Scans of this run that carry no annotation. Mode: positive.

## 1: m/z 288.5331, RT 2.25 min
86.0518: 29, 110.0146: 100, 111.0170: 5, 116.0109: 86, 117.0137: 5, 137.9959: 4, 161.0271: 5, 178.0433: 21, 183.0565: 3, 223.0423: 46, 224.0444: 6, 251.0232: 58, 252.0261: 8

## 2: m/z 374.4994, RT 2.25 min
84.0006: 10, 84.0374: 11, 102.0021: 9, 103.9993: 10, 116.0106: 8, 120.0187: 9, 129.0359: 8, 130.0192: 9, 147.0376: 15, 166.9965: 69, 167.9997: 6, 184.9978: 25, 194.9772: 12, 214.9751: 11, 217.0237: 20, 226.0410: 8, 232.9777: 38, 233.9783: 5, 244.0419: 100, 245.0396: 13, 258.9435: 7, 342.0100: 5

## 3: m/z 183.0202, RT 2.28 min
86.0511: 10, 99.0047: 4, 127.0581: 27, 155.0393: 100, 156.0410: 9, 183.0201: 47

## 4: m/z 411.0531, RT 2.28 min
83.0175: 9, 86.0515: 3, 98.0455: 5, 110.0146: 4, 112.0538: 5, 116.0111: 8, 139.0520: 25, 141.0664: 4, 153.0245: 30, 167.0330: 13, 169.0476: 18, 181.0052: 6, 195.0143: 31, 196.0166: 5, 197.0288: 34, 215.0304: 100, 216.0331: 9, 294.0339: 5, 298.0258: 47, 299.0278: 6, 365.0717: 6, 411.0529: 29

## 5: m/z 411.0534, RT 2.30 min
83.0174: 6, 86.0510: 3, 98.0458: 4, 110.0152: 3, 112.0549: 7, 116.0108: 6, 139.0523: 21, 141.0667: 4, 153.0248: 30, 167.0332: 13, 169.0475: 18, 181.0061: 7, 195.0144: 29, 196.0167: 3, 197.0289: 32, 215.0305: 100, 216.0331: 8, 294.0325: 5, 298.0265: 48, 299.0283: 6, 365.0706: 6, 411.0541: 31

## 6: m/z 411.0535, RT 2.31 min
84.0370: 5, 86.0522: 12, 98.0468: 6, 110.0155: 8, 112.0543: 6, 116.0115: 21, 126.0270: 5, 139.0526: 19, 153.0249: 23, 154.0120: 5, 167.0330: 14, 169.0484: 18, 181.0061: 6, 195.0147: 24, 197.0290: 30, 201.0232: 7, 215.0306: 100, 216.0334: 12, 229.0407: 6, 298.0258: 46, 299.0301: 9, 411.0529: 28

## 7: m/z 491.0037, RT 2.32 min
86.0516: 9, 116.0107: 6, 120.0195: 3, 136.0065: 26, 183.0562: 6, 201.0221: 8, 211.0383: 12, 213.0152: 5, 215.0315: 5, 229.0026: 9, 229.0394: 35, 230.0409: 5, 233.0116: 5, 235.0243: 4, 244.9961: 4, 260.9924: 5, 263.0070: 100, 264.0092: 16, 278.9950: 9, 374.0183: 6, 375.9974: 4, 489.0251: 12

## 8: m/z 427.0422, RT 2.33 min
86.0520: 10, 127.0214: 6, 128.0415: 24, 139.0521: 8, 155.0031: 8, 167.0339: 7, 169.0474: 5, 185.0351: 7, 195.0147: 32, 196.0158: 3, 197.0294: 4, 211.0386: 7, 213.0161: 17, 215.0307: 100, 216.0344: 9, 272.0239: 22, 310.0222: 4, 310.0570: 7, 314.0140: 8, 409.0389: 6, 425.0629: 7, 427.0415: 10

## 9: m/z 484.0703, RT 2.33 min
86.0524: 14, 116.0105: 7, 127.0224: 22, 136.0067: 15, 155.0031: 25, 183.0570: 4, 185.0719: 11, 211.0382: 5, 213.0517: 9, 215.0314: 67, 216.0325: 8, 226.0371: 3, 233.0120: 9, 254.0233: 4, 270.0460: 5, 272.0241: 100, 273.0276: 13, 278.9948: 5, 374.0209: 3, 385.0515: 12, 466.0712: 6, 484.0706: 40

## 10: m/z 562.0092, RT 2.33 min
103.9995: 12, 130.0200: 8, 175.0189: 7, 184.9988: 10, 203.0003: 7, 229.0395: 100, 230.0423: 12, 300.0411: 4, 315.9738: 8, 360.0155: 14, 562.0084: 4

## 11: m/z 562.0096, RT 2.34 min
103.9996: 12, 130.0201: 9, 175.0198: 7, 184.9989: 10, 203.0005: 8, 229.0400: 100, 230.0425: 12, 315.9737: 9, 360.0148: 16, 361.0189: 3, 562.0079: 5

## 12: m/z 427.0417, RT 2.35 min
86.0520: 17, 116.0111: 9, 128.0418: 24, 139.0520: 13, 155.0046: 11, 167.0341: 12, 169.0468: 13, 185.0354: 7, 195.0148: 37, 197.0296: 13, 199.0433: 7, 211.0366: 23, 213.0167: 21, 215.0314: 100, 216.0328: 9, 272.0254: 23, 310.0570: 22, 312.0354: 8, 314.0132: 10, 328.0622: 7, 425.0615: 16, 427.0428: 14

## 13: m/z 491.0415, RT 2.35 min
136.0068: 27, 229.0400: 100, 230.0430: 12, 235.0267: 10, 263.0072: 4

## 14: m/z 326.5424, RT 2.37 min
84.0011: 7, 86.0525: 38, 115.0277: 3, 116.0120: 8, 129.9844: 11, 147.0023: 20, 169.0484: 23, 185.0724: 48, 186.0748: 4, 191.0505: 5, 197.0298: 15, 213.0531: 22, 226.9889: 13, 244.0073: 100, 245.0090: 11, 310.0582: 16

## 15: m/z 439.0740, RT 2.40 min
86.0526: 17, 98.0108: 8, 125.9917: 6, 183.0582: 34, 211.0392: 63, 212.0417: 7, 229.0409: 59, 230.0429: 7, 326.0456: 100, 327.0488: 15, 439.0737: 33

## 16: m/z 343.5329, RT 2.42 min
86.0533: 21, 112.0300: 24, 120.0214: 10, 127.0234: 13, 142.0260: 32, 154.0198: 6, 155.0042: 8, 156.0175: 17, 157.0283: 7, 169.0237: 24, 183.0584: 6, 186.0424: 18, 197.0042: 8, 212.9816: 11, 214.0240: 44, 215.0304: 13, 216.0279: 6, 229.0414: 100, 229.9975: 11, 230.0448: 10, 243.0135: 23, 311.0256: 9

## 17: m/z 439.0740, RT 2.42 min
86.0531: 17, 98.0101: 5, 116.0126: 5, 125.9915: 6, 183.0583: 31, 184.0615: 4, 185.0737: 4, 195.0154: 3, 211.0395: 63, 212.0403: 7, 215.0315: 3, 229.0415: 81, 230.0436: 6, 326.0457: 100, 327.0507: 15, 439.0751: 36

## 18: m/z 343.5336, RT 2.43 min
86.0527: 91, 87.0102: 11, 102.0039: 9, 112.0321: 10, 116.0117: 11, 120.0172: 16, 127.0235: 12, 142.0269: 22, 155.0034: 9, 156.0174: 16, 169.0255: 20, 185.0743: 11, 186.0428: 16, 211.0388: 13, 212.9819: 55, 214.0249: 31, 215.0313: 42, 229.0411: 100, 229.9986: 49, 230.0380: 9, 243.0128: 88, 244.0134: 18

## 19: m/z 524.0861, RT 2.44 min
86.0531: 13, 116.0125: 25, 169.0499: 72, 170.0520: 6, 185.0732: 22, 197.0310: 100, 198.0333: 12, 211.0405: 4, 213.0542: 23, 215.0326: 8, 310.0590: 37, 311.0623: 6, 312.0377: 97, 313.0402: 16, 326.0465: 4, 381.0987: 12, 409.0800: 31, 410.0827: 8, 425.0656: 6, 524.0852: 7

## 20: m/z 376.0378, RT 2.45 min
86.0529: 7, 120.0208: 38, 183.0576: 3, 217.0264: 20, 229.0417: 100, 230.0448: 11, 245.0067: 17, 376.0378: 34

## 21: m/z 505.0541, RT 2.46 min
86.0528: 6, 136.0079: 23, 229.0416: 100, 230.0439: 11, 249.0370: 11, 277.0183: 4

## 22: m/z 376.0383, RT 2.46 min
86.0530: 8, 120.0208: 28, 185.0748: 4, 217.0273: 18, 229.0419: 100, 230.0445: 10, 245.0076: 17, 376.0373: 34

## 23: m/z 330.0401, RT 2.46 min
86.0524: 14, 100.0601: 3, 118.0283: 3, 128.0431: 100, 129.0458: 4, 139.0546: 3, 157.0546: 7, 167.0362: 6, 171.0274: 4, 175.0205: 5, 185.0367: 14, 195.0166: 17, 213.0170: 30, 214.0213: 4, 217.0105: 32, 218.0158: 4, 284.0589: 6, 330.0389: 20

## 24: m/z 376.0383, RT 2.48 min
86.0531: 9, 120.0205: 37, 121.0223: 4, 185.0727: 4, 217.0262: 19, 229.0419: 100, 230.0437: 12, 245.0078: 19, 376.0375: 34

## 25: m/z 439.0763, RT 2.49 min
86.0530: 43, 98.0100: 6, 116.0128: 25, 125.9931: 4, 183.0590: 51, 184.0617: 5, 211.0404: 100, 212.0435: 9, 213.0542: 8, 229.0419: 29, 230.0451: 4, 296.0880: 4, 324.0692: 67, 325.0714: 10, 326.0473: 37, 327.0496: 6, 342.0726: 4, 439.0764: 87

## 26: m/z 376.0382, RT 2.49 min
86.0533: 5, 110.0166: 3, 120.0208: 35, 217.0266: 24, 219.0436: 4, 229.0420: 100, 230.0446: 11, 245.0079: 19, 279.0312: 4, 376.0392: 32

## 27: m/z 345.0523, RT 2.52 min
83.0177: 5, 86.0531: 25, 92.9967: 3, 110.0163: 100, 111.0174: 7, 116.0125: 35, 137.9976: 6, 165.9797: 9, 178.0461: 36, 179.0482: 5, 183.0585: 6, 211.0391: 4, 217.0428: 8, 223.0461: 52, 224.0469: 7, 229.0422: 69, 230.0436: 7, 233.0290: 3, 234.0105: 5, 251.0269: 92, 252.0305: 9, 330.0322: 3

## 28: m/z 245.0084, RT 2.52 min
91.0095: 1, 98.0111: 3, 105.0149: 2, 120.0212: 21, 121.0238: 2, 125.0094: 1, 126.0152: 1, 130.9833: 2, 148.0045: 3, 152.9913: 7, 153.9979: 32, 155.0018: 5, 172.0255: 6, 189.0460: 1, 217.0279: 11, 218.0296: 3, 245.0086: 100

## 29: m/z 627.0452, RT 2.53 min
120.0218: 8, 127.0239: 14, 155.0049: 26, 183.0583: 4, 217.0271: 17, 229.0425: 51, 230.0454: 5, 245.0085: 8, 286.0360: 16, 383.0418: 98, 384.0445: 22, 399.0069: 7, 527.5426: 6, 530.0383: 6, 627.0439: 100

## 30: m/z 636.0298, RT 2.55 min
86.0540: 6, 116.0130: 10, 120.0213: 27, 121.0241: 4, 136.0087: 16, 233.0151: 48, 233.0510: 11, 234.0188: 6, 260.9957: 50, 261.0331: 9, 261.9983: 7, 278.9972: 9, 314.0179: 5, 358.0379: 12, 376.0036: 100, 377.0058: 20, 493.0402: 7, 521.0199: 10, 522.0248: 4, 636.0310: 9

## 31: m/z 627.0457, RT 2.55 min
120.0213: 7, 127.0234: 16, 155.0055: 27, 183.0600: 3, 217.0278: 18, 229.0429: 51, 230.0441: 6, 245.0103: 9, 286.0374: 15, 383.0429: 100, 384.0444: 21, 399.0096: 4, 530.0419: 5, 627.0445: 85

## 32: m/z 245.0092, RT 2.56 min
98.0115: 12, 120.0214: 56, 121.0235: 5, 152.9897: 4, 153.9976: 30, 155.0001: 2, 172.0288: 3, 217.0283: 6, 245.0091: 100

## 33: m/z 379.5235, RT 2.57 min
84.0029: 22, 86.0538: 9, 102.0033: 42, 115.0286: 10, 118.0279: 100, 120.0207: 30, 141.0383: 9, 143.0472: 42, 169.0174: 11, 171.0301: 49, 183.0235: 10, 199.0103: 24, 217.0269: 64, 218.0284: 10, 226.9926: 50, 229.0076: 27, 245.0086: 62, 268.0362: 43, 316.0121: 10, 326.0128: 17, 342.0103: 11, 344.0133: 59

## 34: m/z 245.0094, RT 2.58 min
91.0101: 2, 98.0111: 5, 120.0213: 50, 121.0240: 7, 137.0016: 2, 152.9906: 3, 153.9978: 31, 155.0014: 2, 172.0263: 4, 217.0280: 6, 218.0312: 2, 245.0095: 100

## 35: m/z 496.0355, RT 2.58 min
120.0216: 11, 155.0048: 4, 168.9801: 6, 182.9842: 4, 183.0600: 21, 201.0293: 3, 207.0088: 4, 211.0389: 3, 229.0424: 5, 244.0096: 3, 265.9835: 28, 266.9890: 4, 328.0629: 6, 351.0316: 100, 352.0353: 12, 379.0153: 27, 380.0155: 6, 450.0553: 4, 478.0352: 4, 496.0390: 6

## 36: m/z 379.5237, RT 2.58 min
84.0025: 32, 86.0536: 24, 102.0051: 63, 116.0131: 19, 118.0286: 100, 119.0309: 15, 120.0209: 53, 141.0331: 16, 143.0472: 67, 169.0084: 16, 171.0283: 60, 183.0233: 21, 217.0275: 99, 226.9925: 78, 229.0048: 41, 244.0107: 21, 245.0096: 95, 268.0355: 55, 316.0085: 21, 326.0134: 21, 344.0133: 72, 345.0152: 17

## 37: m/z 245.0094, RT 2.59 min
98.0106: 5, 103.0040: 2, 120.0213: 35, 121.0246: 2, 152.9916: 2, 153.9983: 18, 172.0300: 2, 173.0340: 1, 217.0279: 9, 245.0093: 100

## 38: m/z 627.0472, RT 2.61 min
116.0117: 2, 120.0221: 6, 127.0249: 12, 155.0066: 22, 183.0594: 5, 215.0370: 2, 217.0278: 14, 218.0312: 3, 229.0436: 40, 230.0477: 5, 245.0094: 6, 270.0141: 2, 284.9991: 3, 286.0386: 16, 287.0379: 3, 337.0611: 3, 344.0215: 3, 383.0439: 51, 384.0456: 9, 399.0097: 4, 530.0418: 3, 627.0461: 100

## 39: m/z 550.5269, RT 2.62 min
120.0209: 4, 127.0235: 5, 132.9955: 5, 136.0092: 28, 155.0053: 17, 183.0600: 9, 212.9842: 9, 217.0284: 13, 229.0408: 3, 230.0023: 100, 231.0050: 9, 235.0304: 16, 236.0333: 3, 245.0108: 8, 252.0115: 5, 263.0111: 9, 337.0605: 12, 338.0642: 3, 360.0165: 4, 365.0420: 16, 366.0462: 3

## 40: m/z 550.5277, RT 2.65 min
127.0246: 3, 132.9960: 3, 136.0095: 21, 155.0063: 13, 183.0601: 7, 212.9848: 7, 217.0285: 10, 230.0027: 100, 231.0051: 12, 235.0310: 18, 245.0102: 7, 263.0133: 10, 337.0609: 12, 360.0172: 4, 365.0437: 16, 366.0457: 4, 399.0110: 3

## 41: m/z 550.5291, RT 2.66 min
86.0538: 12, 116.0140: 7, 120.0224: 5, 127.0258: 5, 136.0091: 22, 155.0061: 18, 183.0613: 20, 211.0424: 15, 212.9842: 10, 217.0280: 16, 229.0443: 44, 230.0030: 100, 230.0470: 6, 231.0042: 13, 235.0317: 16, 245.0112: 9, 263.0137: 11, 324.0734: 9, 337.0615: 13, 360.0188: 6, 365.0438: 18, 399.0130: 4

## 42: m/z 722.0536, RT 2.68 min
120.0229: 5, 135.0250: 5, 151.0149: 8, 163.0108: 7, 183.0594: 5, 190.9893: 44, 191.9924: 9, 211.0417: 5, 217.0299: 16, 229.0457: 32, 232.9907: 65, 233.9945: 7, 244.0116: 17, 245.0108: 5, 250.9957: 5, 329.9999: 5, 383.0447: 5, 449.0155: 5, 552.1130: 11, 553.1099: 5, 609.0226: 7, 722.0524: 100

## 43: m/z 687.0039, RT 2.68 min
86.0542: 26, 110.0188: 11, 120.0219: 22, 167.0001: 12, 183.0618: 24, 185.0031: 13, 188.9975: 14, 211.0415: 16, 215.0339: 18, 216.9790: 26, 217.0276: 11, 229.0451: 100, 230.0033: 47, 230.0489: 19, 243.0207: 11, 287.9849: 13, 326.0517: 11, 440.0375: 22, 455.0644: 12, 678.9970: 13, 684.0592: 16, 685.0358: 12

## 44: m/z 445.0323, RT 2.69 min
86.0543: 8, 118.9921: 5, 120.0222: 10, 127.0247: 12, 136.0097: 100, 137.0127: 9, 155.0065: 17, 195.0188: 13, 217.0283: 27, 218.0321: 5, 229.0446: 51, 230.0467: 6, 235.0308: 64, 236.0318: 8, 245.0111: 24, 263.0127: 18, 286.0397: 12, 360.0211: 6, 383.0464: 59, 384.0472: 11, 399.0123: 29, 400.0135: 9

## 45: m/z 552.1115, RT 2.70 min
86.0542: 14, 116.0130: 6, 125.9937: 4, 136.0112: 3, 183.0604: 26, 211.0441: 32, 229.0450: 100, 230.0035: 8, 230.0499: 11, 230.9902: 4, 235.0318: 4, 324.0725: 28, 325.0757: 10, 342.0758: 11, 421.0818: 4, 439.0821: 7, 440.0808: 4, 552.1121: 85

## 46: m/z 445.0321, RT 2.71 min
86.0541: 9, 118.9919: 5, 120.0217: 13, 127.0240: 12, 136.0098: 100, 137.0133: 10, 155.0060: 22, 195.0173: 6, 217.0304: 30, 218.0327: 5, 229.0452: 52, 230.0498: 5, 235.0316: 51, 236.0347: 9, 245.0124: 18, 263.0142: 19, 264.0189: 6, 286.0406: 10, 383.0457: 56, 384.0479: 8, 399.0104: 38, 400.0142: 11

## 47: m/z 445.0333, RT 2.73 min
86.0537: 10, 116.0149: 5, 118.9928: 9, 120.0228: 8, 127.0246: 5, 136.0099: 100, 137.0139: 12, 155.0066: 14, 217.0305: 29, 229.0456: 55, 230.0511: 16, 235.0321: 72, 236.0341: 14, 245.0123: 24, 263.0134: 27, 270.0169: 5, 286.0426: 17, 365.0444: 6, 383.0459: 68, 384.0472: 12, 399.0144: 33, 400.0087: 11

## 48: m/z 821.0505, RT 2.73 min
127.0260: 15, 155.0074: 13, 169.0524: 77, 170.0543: 15, 183.0620: 10, 197.0349: 26, 215.0365: 100, 216.0374: 11, 240.9677: 12, 272.0302: 35, 337.9736: 45, 338.9769: 9, 385.0612: 52, 386.0629: 12, 409.0125: 30, 436.9915: 29, 550.0246: 70, 551.0298: 16, 581.0891: 32, 607.0194: 53, 608.0256: 22, 821.0505: 29

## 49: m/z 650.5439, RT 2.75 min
86.0538: 3, 136.0103: 6, 155.0073: 10, 173.0453: 19, 183.0613: 7, 201.0284: 20, 212.9857: 8, 217.0318: 5, 229.0450: 4, 230.0042: 100, 231.0060: 12, 244.0133: 9, 245.0118: 5, 300.0480: 22, 301.0540: 4, 337.0648: 7, 365.0441: 6, 463.0333: 6, 594.0443: 11, 595.0465: 4, 609.0514: 9, 610.0526: 3

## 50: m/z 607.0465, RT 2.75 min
86.0554: 9, 116.0152: 5, 120.0227: 7, 127.0251: 4, 136.0091: 16, 155.0063: 13, 173.9845: 8, 183.0622: 6, 185.0760: 10, 212.9854: 9, 213.0575: 8, 217.0288: 9, 229.0461: 5, 230.0036: 100, 231.0073: 9, 233.0174: 5, 245.0142: 7, 326.0519: 3, 337.0613: 7, 365.0482: 6, 376.0429: 5, 594.0435: 6

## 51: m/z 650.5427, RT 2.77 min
86.0537: 9, 120.0235: 8, 136.0093: 14, 155.0073: 19, 173.0465: 31, 183.0609: 19, 201.0290: 19, 211.0418: 8, 217.0300: 13, 229.0466: 16, 230.0044: 100, 231.0078: 15, 240.0552: 6, 244.0135: 18, 245.0110: 11, 300.0487: 27, 337.0612: 9, 360.0232: 8, 365.0446: 7, 463.0423: 8, 594.0430: 16, 609.0515: 12

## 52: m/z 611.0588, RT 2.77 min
84.0022: 5, 86.0541: 13, 101.0214: 6, 120.0234: 10, 169.0526: 20, 173.9831: 70, 174.9858: 7, 195.0198: 8, 197.0344: 22, 217.0311: 8, 244.9975: 100, 246.0007: 11, 259.0321: 24, 287.0140: 50, 288.0158: 6, 295.0479: 6, 296.0561: 16, 342.0190: 10, 395.0782: 10, 455.0487: 6, 583.0473: 12, 584.0499: 5

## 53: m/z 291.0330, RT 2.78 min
86.0543: 23, 105.0194: 6, 119.0154: 3, 130.0035: 4, 132.0188: 36, 144.0333: 5, 178.0022: 100, 179.0049: 15, 188.0543: 7, 291.0359: 10

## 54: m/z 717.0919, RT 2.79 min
86.0547: 8, 110.0171: 6, 120.0228: 6, 138.0009: 12, 165.9822: 59, 183.0623: 12, 211.0428: 7, 229.0473: 41, 230.0075: 8, 230.0485: 7, 244.0175: 6, 251.0304: 12, 261.0109: 8, 279.0110: 23, 376.0176: 5, 439.0818: 23, 440.0835: 7, 489.0515: 27, 490.0521: 9, 588.0256: 6, 715.1092: 14, 717.0891: 100

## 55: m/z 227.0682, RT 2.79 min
86.0542: 43, 114.0351: 7, 154.0859: 8, 154.9872: 1, 156.0071: 1, 182.0674: 16, 183.0071: 2, 183.0668: 3, 199.0851: 16, 200.0889: 2, 205.0486: 1, 227.0685: 100

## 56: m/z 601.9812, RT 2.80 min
86.0550: 7, 116.0152: 47, 117.0191: 5, 120.0231: 25, 167.0019: 35, 214.9823: 11, 217.0311: 81, 218.0339: 9, 229.0444: 8, 230.0035: 5, 245.0123: 52, 246.0143: 8, 263.0151: 16, 339.9729: 74, 340.9752: 10, 360.0218: 100, 361.0237: 22, 458.9908: 54, 459.9973: 14, 486.9722: 29, 487.9773: 9, 601.9826: 11

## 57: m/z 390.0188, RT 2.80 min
84.0043: 19, 86.0548: 47, 120.0235: 100, 121.0267: 10, 130.0021: 16, 132.0391: 53, 156.0036: 11, 166.0077: 56, 183.0043: 17, 183.9892: 24, 184.0093: 16, 184.9895: 16, 186.0015: 7, 197.0354: 21, 198.0363: 7, 228.9882: 30, 229.9911: 26, 231.0042: 43, 232.0046: 10, 258.9847: 5, 279.0378: 6, 343.0182: 5

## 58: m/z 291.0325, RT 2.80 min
84.0052: 5, 86.0366: 5, 86.0539: 16, 120.0235: 11, 130.0066: 7, 131.0113: 4, 132.0182: 14, 144.0352: 7, 149.0365: 7, 160.9718: 5, 164.0015: 6, 177.9652: 7, 178.0008: 100, 179.0052: 13, 183.0290: 3, 198.9810: 4, 229.9745: 4, 236.0023: 6, 242.9996: 4, 261.0012: 4, 276.0056: 4, 291.0300: 9

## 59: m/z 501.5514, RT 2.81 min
86.0549: 53, 118.9924: 7, 120.0233: 13, 127.0262: 15, 136.0112: 52, 137.0118: 7, 155.0080: 17, 183.0617: 6, 185.0780: 54, 186.0825: 7, 213.0589: 33, 217.0307: 23, 229.0477: 100, 230.0522: 9, 245.0158: 19, 261.0000: 11, 286.0432: 16, 376.0432: 7, 383.0480: 72, 384.0556: 12, 399.0179: 18, 407.9976: 9

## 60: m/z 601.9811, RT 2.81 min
86.0551: 7, 116.0152: 56, 120.0234: 42, 167.0021: 34, 214.9840: 6, 217.0310: 99, 218.0354: 14, 229.0466: 9, 242.9655: 4, 245.0121: 49, 246.0151: 9, 263.0150: 16, 311.9925: 5, 339.9730: 91, 340.9738: 14, 360.0225: 100, 361.0255: 19, 458.9901: 47, 459.9968: 7, 486.9737: 30, 487.9703: 8, 601.9815: 11

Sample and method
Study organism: Escherichia coli
Acquired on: maXis 4G
Preparation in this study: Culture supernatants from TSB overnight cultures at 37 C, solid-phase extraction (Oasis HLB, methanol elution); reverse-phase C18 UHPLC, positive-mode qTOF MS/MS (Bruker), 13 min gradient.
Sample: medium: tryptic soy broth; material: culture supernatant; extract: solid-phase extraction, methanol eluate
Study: AMG Bloom Attack
Keywords: bacteria, cultures, bloom
